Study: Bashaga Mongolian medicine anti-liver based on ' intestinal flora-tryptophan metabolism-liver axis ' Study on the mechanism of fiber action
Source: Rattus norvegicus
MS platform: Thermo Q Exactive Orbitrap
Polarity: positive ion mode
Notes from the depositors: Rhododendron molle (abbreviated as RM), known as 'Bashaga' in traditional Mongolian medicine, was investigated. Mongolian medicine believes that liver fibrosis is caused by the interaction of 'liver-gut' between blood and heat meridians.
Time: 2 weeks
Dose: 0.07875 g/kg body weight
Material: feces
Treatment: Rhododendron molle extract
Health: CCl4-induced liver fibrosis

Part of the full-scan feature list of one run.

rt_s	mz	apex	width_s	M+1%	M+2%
375	442.353	6.5e5	6	-	-
375	422.312	6.3e5	15	-	-
375	207.175	5.9e5	13	-	-
375	293.175	5.8e5	6	-	-
375	467.317	5.6e5	11	-	-
375	721.324	5.5e5	9	-	-
375	515.336	5.5e5	11	-	-
375	163.148	5.4e5	17	-	-
375	377.320	5.2e5	9	-	-
375	265.180	5.2e5	11	-	-
375	100.510	5.0e5	21	-	-
375	191.179	5.0e5	13	-	-
375	227.635	4.9e5	11	-	-
375	263.201	4.9e5	15	-	-
375	466.818	4.7e5	9	-	-
375	243.174	4.6e5	11	-	-
375	199.148	4.5e5	13	-	-
375	318.688	4.5e5	9	-	-
375	839.510	4.4e5	11	-	-
375	410.218	4.4e5	9	-	-
375	285.242	4.4e5	15	-	-
375	531.329	4.4e5	28	-	-
375	525.319	4.2e5	28	-	-
375	217.195	4.1e5	11	-	-
375	472.274	4.1e5	13	-	-
375	529.272	3.8e5	13	-	-
375	229.159	3.6e5	9	-	-
375	507.309	3.6e5	39	-	-
375	236.640	3.5e5	15	-	-
375	554.280	3.2e5	23	-	-
375	535.324	3.2e5	11	-	-
375	447.309	3.1e5	34	-	-
375	397.346	3.1e5	11	-	-
375	191.143	3.1e5	13	-	-
375	809.412	3.1e5	19	-	-
375	115.016	3.0e5	67	-	-
375	561.340	2.6e5	15	-	-
375	167.107	2.5e5	28	-	-
375	293.247	2.5e5	15	-	-
375	375.252	2.3e5	13	-	-
375	237.149	2.3e5	64	-	-
375	179.143	2.3e5	17	-	-
375	447.272	2.0e5	34	-	-
375	503.336	2.0e5	17	-	-
377	823.539	1.8e6	11	47	-
377	135.117	1.7e6	13	-	-
377	277.667	1.3e6	9	-	-
377	239.645	1.2e6	15	22	-
377	471.347	1.0e6	13	44	-
377	257.154	7.7e5	11	-	-
377	207.138	7.0e5	11	-	-
377	471.311	6.6e5	17	-	-
377	490.247	5.4e5	11	-	-
377	357.309	5.2e5	15	-	-
377	401.232	4.2e5	11	-	-
377	205.159	4.1e5	19	-	-
377	804.459	4.1e5	19	-	-
377	297.172	3.8e5	9	-	-
377	441.225	3.1e5	9	-	-
377	663.443	3.0e5	21	-	-
377	393.296	2.9e5	9	-	-
377	431.277	2.8e5	13	-	-
377	535.269	2.8e5	13	-	-
377	283.242	2.3e5	21	-	-
377	446.334	2.2e5	9	-	-
377	271.206	2.1e5	26	-	-
377	371.240	2.0e5	11	-	-
377	273.185	1.8e5	23	-	-
380	453.336	1.8e6	13	31	-
380	266.284	9.8e5	15	-	-
380	550.410	8.3e5	9	-	-
380	296.295	7.8e5	19	-	-
380	532.368	7.2e5	13	-	-
380	104.031	4.2e5	79	-	-
380	123.049	2.8e5	77	-	-
382	344.316	1.0e6	11	-	-
382	335.258	8.5e5	11	-	-
382	102.533	2.5e5	65	-	-
384	468.308	1.1e6	8	-	-
384	449.336	1.0e6	8	-	-
384	276.659	9.3e5	13	-	-
384	325.252	6.4e5	6	-	-
384	598.337	5.8e5	15	-	-
384	528.317	4.1e5	21	-	-
384	573.317	3.4e5	17	-	-
384	285.290	2.7e5	62	-	-
384	373.248	2.6e5	13	-	-
384	124.040	2.0e5	56	-	-
386	247.141	2.2e6	8	32	-
386	498.244	2.0e6	8	-	-
386	429.240	1.9e6	8	-	-
386	256.146	1.7e6	8	28	-
386	409.343	1.6e6	11	25	-
386	267.654	1.6e6	8	29	-
386	454.293	1.4e6	8	-	-
386	265.151	1.1e6	8	-	-
386	455.352	1.0e6	11	39	-
386	239.152	8.6e5	6	-	-
386	327.268	7.5e5	11	-	-
386	390.358	5.4e5	9	-	-
386	575.489	4.2e5	6	-	-
386	516.264	3.1e5	9	-	-
386	254.284	3.0e5	8	-	-
386	121.958	2.1e5	22	-	-
388	582.343	1.3e6	9	42	-
388	616.426	1.1e6	11	28	-
388	527.385	9.9e5	9	-	-
388	427.355	9.3e5	13	36	-
388	305.211	9.0e5	13	-	-
388	162.055	9.0e5	15	-	-
388	346.332	8.6e5	13	-	-
388	437.341	6.7e5	11	-	-
388	620.319	3.8e5	15	-	-
388	305.247	3.4e5	21	-	-
388	112.979	3.1e5	103	-	-
388	661.405	2.6e5	19	-	-
388	196.017	2.6e5	77	-	-
388	171.035	2.3e5	82	-	-
388	331.708	2.1e5	17	-	-
388	472.313	1.9e5	15	-	-
390	452.421	1.6e6	13	30	-
390	146.060	8.1e5	15	-	-
390	730.525	7.3e5	9	-	-
390	448.325	6.2e5	13	-	-
390	208.061	6.1e5	13	-	-
390	580.327	3.9e5	11	-	-
390	190.050	3.2e5	39	-	-
390	489.299	2.7e5	30	-	-
390	353.305	2.6e5	24	-	-
390	161.096	2.5e5	26	-	-
390	116.015	2.4e5	28	-	-
390	453.300	2.1e5	17	-	-
392	295.227	2.2e6	11	20	-
392	432.238	1.7e6	9	-	-
392	453.168	1.3e6	7	-	-
392	460.269	1.2e6	7	-	-
392	119.086	1.1e6	9	-	-
392	390.322	1.0e6	13	21	-
392	374.363	9.0e5	9	-	-
392	451.321	7.5e5	13	-	-
392	289.180	4.5e5	11	-	-
392	324.688	3.0e5	17	-	-
392	347.221	2.8e5	9	-	-
392	401.305	2.6e5	11	-	-
392	457.255	2.3e5	15	-	-
395	337.235	2.5e6	17	23	-
395	499.340	1.2e6	11	43	-
395	533.293	6.8e5	13	-	-
395	323.258	5.1e5	19	-	-
395	320.295	4.1e5	9	-	-
395	353.353	3.3e5	9	-	-
395	165.091	2.7e5	15	-	-
395	112.520	2.3e5	22	-	-
395	603.364	2.0e5	19	-	-
397	371.258	1.8e6	9	30	-
397	389.269	1.3e6	9	23	-
397	411.290	5.1e5	9	-	-
397	242.284	3.8e5	32	-	-
397	225.185	2.8e5	13	-	-
397	403.248	1.9e5	9	-	-
397	185.024	1.8e5	47	-	-
399	485.326	1.8e6	11	30	-
399	630.406	1.1e6	13	32	-
399	295.191	8.7e5	9	-	-
399	268.300	7.0e5	11	-	-
399	445.305	5.1e5	15	-	-
399	281.295	4.2e5	11	-	-
399	225.030	3.7e5	75	-	-
399	635.361	3.4e5	13	-	-
399	598.306	3.2e5	11	-	-
399	201.976	1.9e5	30	-	-
399	326.305	1.8e5	9	-	-
399	251.201	1.8e5	11	-	-
401	219.138	1.0e6	15	17	-
401	437.305	6.9e5	11	-	-
401	449.326	3.6e5	15	-	-
401	153.993	2.9e5	84	-	-
401	341.248	2.8e5	13	-	-
401	287.201	2.8e5	15	-	-
401	599.395	2.3e5	19	-	-
401	414.309	1.8e5	15	-	-
403	542.317	2.5e6	11	26	-
403	297.243	2.3e6	20	22	-
403	395.331	9.6e5	20	28	-
403	774.411	8.4e5	13	43	-
403	445.278	6.6e5	11	-	-
403	547.272	6.6e5	11	-	-
403	405.312	6.2e5	13	-	-
403	207.138	5.5e5	15	-	-
403	399.290	5.0e5	13	-	-
403	385.310	4.1e5	13	-	-
403	779.366	4.0e5	17	-	-
403	345.244	2.5e5	13	-	-
403	173.982	2.1e5	50	-	-
403	466.353	2.0e5	13	-	-
405	461.364	2.1e6	9	41	-
405	314.305	1.9e6	11	19	-
405	299.258	1.1e6	15	21	-
405	422.266	9.6e5	19	-	-
405	462.259	8.6e5	22	-	-
